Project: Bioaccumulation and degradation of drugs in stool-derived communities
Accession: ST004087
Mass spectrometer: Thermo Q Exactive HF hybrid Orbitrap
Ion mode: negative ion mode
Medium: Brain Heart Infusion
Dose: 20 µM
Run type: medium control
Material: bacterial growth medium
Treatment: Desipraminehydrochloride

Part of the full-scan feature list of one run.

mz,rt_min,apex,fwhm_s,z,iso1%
365.120,2.48,1.2e6,1,-,-
305.081,2.48,1.1e6,1,-,-
409.147,2.48,9.6e5,2,-,-
119.011,2.48,5.4e5,3,-,-
245.097,2.48,4.4e5,2,1,17
401.157,2.48,4.4e5,2,-,-
201.957,2.48,4.2e5,2,-,-
88.039,2.48,4.0e5,2,-,-
236.093,2.48,3.7e5,2,-,-
284.162,2.48,3.3e5,3,-,-
117.928,2.48,3.1e5,3,-,-
333.131,2.48,2.7e5,3,-,-
131.045,2.48,2.6e5,2,-,-
444.246,2.48,2.6e5,2,-,-
657.326,2.48,2.3e5,2,1,31
314.136,2.48,2.1e5,4,-,-
260.104,2.48,2.0e5,3,-,-
224.067,2.48,1.8e5,3,-,-
235.926,2.48,1.7e5,3,-,-
98.971,2.48,1.3e5,3,-,-
393.188,2.49,1.4e6,2,1,19
143.034,2.49,1.2e6,5,1,8
297.070,2.49,3.8e5,2,-,-
396.033,2.49,3.0e5,2,-,-
102.019,2.49,1.8e5,6,-,-
162.048,2.49,1.3e5,5,-,-
71.013,2.49,1.4e6,5,-,-
129.936,2.49,6.3e5,2,-,-
99.925,2.49,4.4e5,3,-,-
252.099,2.49,2.6e5,2,-,-
174.926,2.49,1.9e5,2,-,-
261.979,2.49,1.7e5,3,-,-
269.112,2.50,8.0e5,4,1,9
101.933,2.50,5.5e5,2,-,-
326.125,2.50,2.1e5,4,-,-
405.087,2.50,1.4e5,3,-,-
337.100,2.51,2.5e5,3,-,-
289.081,2.51,2.4e5,3,-,-
622.892,2.51,2.0e5,3,-,-
281.112,2.51,1.7e5,3,-,-
793.364,2.51,1.3e5,3,2,98
894.842,2.51,1.3e5,2,-,-
724.874,2.52,1.4e6,3,1,12
316.042,2.52,9.7e5,2,1,17
267.060,2.52,9.4e5,3,1,10
758.867,2.52,5.0e5,3,-,-
860.848,2.52,5.0e5,3,-,-
335.048,2.52,4.6e5,2,-,-
690.880,2.52,4.4e5,3,1,13
102.956,2.52,2.7e5,3,-,-
452.017,2.52,2.3e5,2,-,-
403.035,2.52,1.7e5,2,-,-
289.042,2.52,1.5e5,2,-,-
357.068,2.52,1.3e5,3,-,-
248.054,2.52,1.5e6,2,1,11
792.861,2.52,8.6e5,3,1,15
184.059,2.52,4.7e5,3,-,-
384.029,2.52,3.9e5,2,-,-
84.990,2.52,2.3e5,4,-,-
759.369,2.52,1.9e5,3,-,-
62.240,2.52,1.3e5,3,-,-
826.855,2.53,2.9e5,3,-,-
228.049,2.53,2.8e5,2,-,-
725.376,2.53,1.9e5,2,2,89
495.190,2.53,1.6e5,4,-,-
212.115,2.53,1.3e5,3,-,-
323.084,2.54,5.5e5,2,-,-
391.071,2.54,2.2e5,2,-,-
353.094,2.54,1.6e5,2,-,-
215.997,2.54,1.6e5,3,-,-
132.923,2.54,1.1e6,6,-,-
101.933,2.54,6.2e5,3,-,-
299.122,2.54,4.7e5,3,-,-
113.925,2.54,3.6e5,6,-,-
142.928,2.54,1.6e5,6,-,-
399.985,2.55,1.1e6,2,1,11
160.061,2.55,1.0e6,4,1,11
173.926,2.55,1.0e6,3,-,-
467.973,2.55,7.8e5,2,-,-
116.920,2.55,7.4e5,5,-,-
535.960,2.55,5.9e5,2,-,-
603.948,2.55,4.6e5,2,-,-
671.936,2.55,3.5e5,2,-,-
98.938,2.55,3.4e5,3,-,-
117.918,2.55,2.2e5,6,-,-
739.923,2.55,2.2e5,2,-,-
543.169,2.55,1.4e5,2,-,-
102.931,2.55,1.3e5,5,-,-
287.068,2.55,1.3e5,2,-,-
331.998,2.56,1.4e6,3,-,-
227.077,2.56,1.2e6,2,-,-
473.208,2.56,7.0e5,3,1,20
285.107,2.56,4.1e5,5,-,-
223.083,2.56,3.9e5,5,-,-
370.162,2.56,3.9e5,4,-,-
201.981,2.56,3.7e5,2,-,-
475.181,2.56,3.6e5,3,-,-
297.070,2.56,2.6e5,2,-,-
551.009,2.56,2.3e5,2,-,-
489.236,2.56,1.8e5,2,-,-
209.066,2.56,1.7e5,2,-,-
553.231,2.56,1.4e5,3,-,-
381.188,2.57,1.2e6,2,-,-
499.205,2.57,6.9e5,2,-,-
415.035,2.57,5.9e5,2,-,-
272.162,2.57,4.6e5,3,-,-
305.018,2.57,4.5e5,2,-,-
171.041,2.57,4.1e5,2,-,-
270.146,2.57,3.5e5,2,-,-
369.188,2.57,3.2e5,1,-,-
512.273,2.57,3.1e5,1,-,-
143.118,2.57,3.1e5,2,-,-
341.183,2.57,2.8e5,6,-,-
162.048,2.57,2.7e5,5,-,-
483.022,2.57,2.6e5,2,-,-
372.214,2.57,2.3e5,2,-,-
125.024,2.57,2.1e5,4,-,-
411.199,2.57,1.2e6,2,1,22
124.007,2.57,1.2e6,2,-,-
338.110,2.57,1.2e6,2,-,-
284.162,2.57,1.1e6,2,-,-
131.034,2.57,9.4e5,4,-,-
602.284,2.57,8.5e5,2,1,42
356.146,2.57,8.3e5,3,-,-
170.045,2.57,7.7e5,2,-,-
185.056,2.57,7.6e5,2,-,-
347.047,2.57,7.5e5,2,-,-
399.144,2.57,6.6e5,2,-,-
316.188,2.57,5.1e5,3,-,-
114.055,2.57,4.7e5,4,-,-
338.134,2.57,3.6e5,2,-,-
569.258,2.57,3.5e5,2,-,-
326.109,2.57,3.5e5,2,-,-
443.178,2.57,2.9e5,4,-,-
393.188,2.57,2.7e5,5,-,-
188.056,2.58,1.5e6,2,-,-
346.162,2.58,1.2e6,2,-,-
77.024,2.58,1.1e6,2,-,-
249.091,2.58,1.1e6,2,-,-
77.026,2.58,1.1e6,2,-,-
129.032,2.58,1.0e6,2,-,-
173.056,2.58,9.7e5,2,-,-
329.109,2.58,8.2e5,1,-,-
132.029,2.58,7.7e5,2,-,-
332.183,2.58,7.6e5,3,-,-
68.995,2.58,7.5e5,7,-,-
201.051,2.58,6.6e5,2,-,-
218.067,2.58,5.4e5,1,-,-
358.198,2.58,5.0e5,2,-,-
371.266,2.58,4.7e5,2,-,-
242.078,2.58,3.8e5,5,-,-
202.108,2.58,3.7e5,3,-,-
128.442,2.58,3.5e5,2,-,-
127.628,2.58,3.5e5,2,-,-
421.183,2.58,2.9e5,1,-,-
165.040,2.58,1.8e5,2,-,-
385.210,2.59,1.5e6,2,-,-
293.115,2.59,1.5e6,2,-,-
115.003,2.59,1.4e6,2,-,-
279.099,2.59,1.3e6,2,-,-
344.183,2.59,1.3e6,3,-,-
251.104,2.59,1.3e6,2,-,-
216.051,2.59,1.3e6,1,-,-
144.029,2.59,1.1e6,2,-,-
217.030,2.59,8.8e5,2,-,-
204.051,2.59,5.3e5,5,-,-
246.062,2.59,5.0e5,2,-,-
145.923,2.59,5.0e5,2,-,-
416.131,2.59,4.5e5,3,-,-
379.172,2.59,4.3e5,4,-,-
445.231,2.59,4.3e5,3,-,-
357.215,2.59,4.0e5,2,-,-
207.051,2.59,3.5e5,3,-,-
222.077,2.59,3.3e5,2,-,-
117.928,2.59,2.8e5,4,-,-
352.151,2.59,2.6e5,2,-,-
415.220,2.59,2.5e5,5,-,-
217.083,2.59,2.2e5,3,-,-
95.013,2.59,2.2e5,4,-,-
327.131,2.59,1.9e5,6,-,-
99.008,2.59,1.5e5,5,-,-
328.115,2.59,1.6e6,2,-,-
129.018,2.59,1.5e6,2,-,-
175.024,2.59,1.5e6,2,-,-
440.251,2.59,1.3e6,2,-,-
85.028,2.59,1.3e6,2,-,-
354.131,2.59,1.1e6,2,-,-
190.279,2.59,7.9e5,1,-,-
191.763,2.59,7.9e5,1,-,-
280.989,2.59,6.7e5,2,-,-
583.310,2.59,6.4e5,3,1,44
264.110,2.59,4.0e5,3,-,-
259.007,2.59,3.5e5,2,-,-
111.029,2.59,2.6e5,2,-,-
301.152,2.60,1.3e6,2,-,-
186.040,2.60,1.0e6,2,-,-
112.011,2.60,8.2e5,2,-,-
704.310,2.60,5.6e5,3,1,35
470.190,2.60,5.0e5,2,-,-
132.066,2.60,3.6e5,2,-,-
439.220,2.60,3.5e5,2,-,-
110.986,2.60,2.6e5,2,-,-
142.050,2.60,2.2e5,5,-,-
154.998,2.60,2.0e5,3,-,-
666.348,2.61,1.4e6,2,1,32
205.065,2.61,9.1e5,3,-,-
774.333,2.61,7.1e5,2,-,-
228.062,2.61,6.1e5,2,-,-
435.200,2.61,5.0e5,2,-,-
275.089,2.61,4.3e5,2,-,-
343.199,2.61,3.9e5,2,-,-
232.932,2.61,2.8e5,3,-,-
327.168,2.61,1.9e5,4,-,-
188.092,2.61,1.5e6,3,-,-
447.192,2.61,1.2e6,2,-,-
640.331,2.61,1.1e6,2,1,36
302.172,2.61,9.5e5,5,-,-
353.157,2.61,7.2e5,3,-,-
292.131,2.61,5.8e5,3,-,-
335.147,2.61,3.0e5,2,-,-
385.257,2.61,1.5e5,2,-,-
300.156,2.61,1.3e5,2,-,-
576.235,2.62,6.9e5,2,-,-
261.073,2.62,5.7e5,2,-,-
104.034,2.62,5.7e5,2,-,-
286.105,2.62,4.9e5,3,-,-
159.040,2.62,4.4e5,2,-,-
373.123,2.62,3.0e5,3,-,-
129.102,2.62,3.0e5,4,-,-
399.273,2.62,3.0e5,3,-,-
233.078,2.62,2.2e5,2,-,-
147.040,2.62,2.2e5,1,-,-
473.153,2.62,2.1e5,2,-,-
312.120,2.62,1.7e5,3,-,-
371.194,2.62,1.7e5,4,-,-
431.142,2.63,1.1e6,2,-,-
475.205,2.63,8.0e5,2,-,-
185.056,2.63,7.3e5,2,-,-
351.105,2.63,6.0e5,2,-,-
329.060,2.63,5.2e5,2,-,-
314.993,2.63,3.3e5,2,-,-
153.066,2.63,3.0e5,2,-,-
407.167,2.63,2.9e5,2,-,-
283.055,2.63,2.8e5,2,-,-
64.783,2.63,2.6e5,3,-,-
64.782,2.63,2.3e5,3,-,-
406.183,2.63,2.1e5,3,-,-
171.077,2.63,1.8e5,2,-,-
277.123,2.63,1.8e5,3,-,-
359.055,2.63,1.5e5,3,-,-
141.066,2.63,1.4e5,2,-,-
433.194,2.63,5.2e5,2,-,-
854.428,2.63,5.0e5,2,1,41
250.094,2.63,3.2e5,5,-,-
301.131,2.63,1.9e5,2,-,-
275.071,2.64,6.8e5,3,-,-
435.246,2.64,4.7e5,2,-,-
576.271,2.64,3.0e5,2,-,-
474.221,2.64,2.1e5,2,-,-
317.044,2.64,1.7e5,2,-,-
395.131,2.65,8.5e5,2,-,-
331.113,2.65,6.2e5,3,-,-
242.126,2.65,4.1e5,2,-,-
439.194,2.65,3.4e5,2,-,-
187.072,2.65,2.5e5,3,-,-
88.039,2.66,1.5e6,1,-,-
315.093,2.66,1.2e6,2,-,-
436.157,2.66,1.0e6,2,-,-
209.066,2.66,7.9e5,5,-,-
355.199,2.66,6.7e5,3,-,-
510.231,2.66,3.6e5,2,-,-
171.040,2.66,3.5e5,2,-,-
353.049,2.66,3.3e5,2,-,-
310.097,2.66,2.9e5,5,-,-
412.220,2.66,1.4e6,3,1,25
281.114,2.66,1.3e6,2,-,-
438.209,2.66,1.3e6,2,-,-
156.066,2.66,1.2e6,3,-,-
348.123,2.66,1.2e6,2,-,-
229.046,2.66,1.1e6,2,-,-
387.060,2.66,8.8e5,2,-,-
354.141,2.66,7.6e5,2,-,-
383.167,2.66,6.6e5,2,-,-
332.183,2.66,6.6e5,2,-,-
131.034,2.66,5.0e5,2,-,-
454.204,2.66,4.6e5,3,-,-
545.237,2.66,2.4e5,2,-,-
468.220,2.66,2.4e5,4,-,-
372.139,2.66,2.3e5,3,-,-
398.204,2.66,2.2e5,3,-,-
218.103,2.66,2.2e5,2,-,-
354.105,2.66,2.1e5,3,-,-
219.050,2.66,2.0e5,2,-,-
365.156,2.66,1.5e5,3,-,-
316.115,2.67,1.3e6,2,-,-
360.178,2.67,1.3e6,7,-,-
87.008,2.67,1.3e6,5,-,-
278.981,2.67,1.2e6,2,-,-
278.125,2.67,1.2e6,4,-,-
227.104,2.67,1.2e6,3,-,-
626.298,2.67,1.1e6,2,1,36
410.131,2.67,1.1e6,2,-,-
330.077,2.67,8.7e5,3,-,-
196.072,2.67,8.1e5,2,-,-
262.087,2.67,7.9e5,2,-,-
85.028,2.67,7.4e5,2,-,-
424.032,2.67,7.3e5,2,-,-
130.061,2.67,7.0e5,2,-,-
329.183,2.67,7.0e5,3,-,-
265.094,2.67,7.0e5,2,-,-
205.035,2.67,6.7e5,6,-,-
187.941,2.67,5.4e5,6,-,-
144.029,2.67,5.0e5,3,-,-
179.730,2.67,4.2e5,2,-,-
178.384,2.67,4.2e5,2,-,-
284.044,2.67,4.1e5,2,-,-
357.251,2.67,4.0e5,3,-,-
202.035,2.67,3.8e5,3,-,-
417.199,2.67,3.8e5,3,-,-
314.100,2.67,3.8e5,3,-,-
61.987,2.67,3.5e5,5,-,-
245.183,2.67,3.4e5,2,-,-
440.081,2.67,3.4e5,2,-,-
443.215,2.67,3.3e5,3,-,-
431.215,2.67,3.3e5,3,-,-
415.139,2.67,3.2e5,2,-,-
272.089,2.67,2.8e5,3,-,-
429.163,2.67,2.7e5,4,-,-
401.205,2.67,2.7e5,8,-,-
333.016,2.67,2.5e5,2,-,-
313.078,2.67,2.5e5,2,-,-
276.073,2.67,2.4e5,4,-,-
367.106,2.67,2.3e5,3,-,-
472.241,2.67,2.1e5,8,-,-
462.257,2.67,2.0e5,2,-,-
218.067,2.67,1.8e5,2,-,-
72.992,2.67,1.4e5,3,-,-
230.067,2.68,1.4e6,2,-,-
424.194,2.68,1.4e6,3,1,22
504.148,2.68,1.3e6,2,-,-
279.099,2.68,1.3e6,3,-,-
155.045,2.68,1.0e6,2,-,-
525.232,2.68,1.0e6,2,-,-
446.142,2.68,8.6e5,2,-,-
560.240,2.68,8.5e5,2,1,38
470.152,2.68,8.3e5,2,-,-
522.230,2.68,7.9e5,2,-,-
130.050,2.68,6.5e5,4,-,-
284.136,2.68,6.3e5,2,-,-
458.188,2.68,6.1e5,3,-,-
399.188,2.68,5.8e5,2,-,-
371.266,2.68,4.9e5,4,-,-
498.231,2.68,4.6e5,2,-,-
484.215,2.68,3.9e5,2,-,-
410.178,2.68,3.8e5,2,-,-
338.136,2.68,3.7e5,3,-,-
245.120,2.68,3.5e5,3,-,-
131.045,2.68,3.4e5,3,-,-
529.264,2.68,3.3e5,3,-,-
245.078,2.68,3.2e5,7,-,-
243.018,2.68,3.0e5,4,-,-
573.268,2.68,2.9e5,5,-,-
229.155,2.68,2.9e5,3,-,-
486.257,2.68,2.9e5,3,-,-
385.173,2.68,2.8e5,3,-,-
491.237,2.68,2.4e5,3,-,-
313.115,2.68,2.4e5,2,-,-
98.024,2.68,1.9e5,5,-,-
326.125,2.68,1.9e5,4,-,-
507.231,2.68,1.7e5,2,-,-
447.210,2.68,1.7e5,3,-,-
345.104,2.68,1.4e6,2,-,-
544.263,2.68,7.5e5,2,-,-
191.055,2.68,6.6e5,3,-,-
289.141,2.68,4.1e5,4,-,-
298.070,2.68,4.0e5,2,-,-
234.062,2.68,3.5e5,3,-,-
744.340,2.68,2.4e5,2,-,-
272.078,2.68,2.3e5,3,-,-
392.117,2.68,2.1e5,4,-,-
261.088,2.68,1.7e5,2,-,-
61.032,2.68,1.4e5,3,-,-
263.071,2.69,1.4e6,2,-,-
435.189,2.69,1.1e6,3,1,25
358.125,2.69,6.1e5,5,-,-
495.258,2.69,3.1e5,3,-,-
262.057,2.69,3.1e5,6,-,-
269.137,2.69,2.8e5,2,-,-
633.290,2.69,2.8e5,1,-,-
344.055,2.69,2.3e5,2,-,-
117.074,2.69,1.5e5,11,-,-
421.183,2.70,1.4e6,3,1,17
315.168,2.70,1.2e6,5,-,-
526.216,2.70,1.1e6,2,-,-
191.003,2.70,4.2e5,6,-,-
202.997,2.70,2.9e5,4,-,-
574.273,2.70,2.4e5,4,-,-
206.049,2.70,2.2e5,4,-,-
226.039,2.70,1.2e6,4,-,-
298.114,2.70,9.7e5,2,-,-
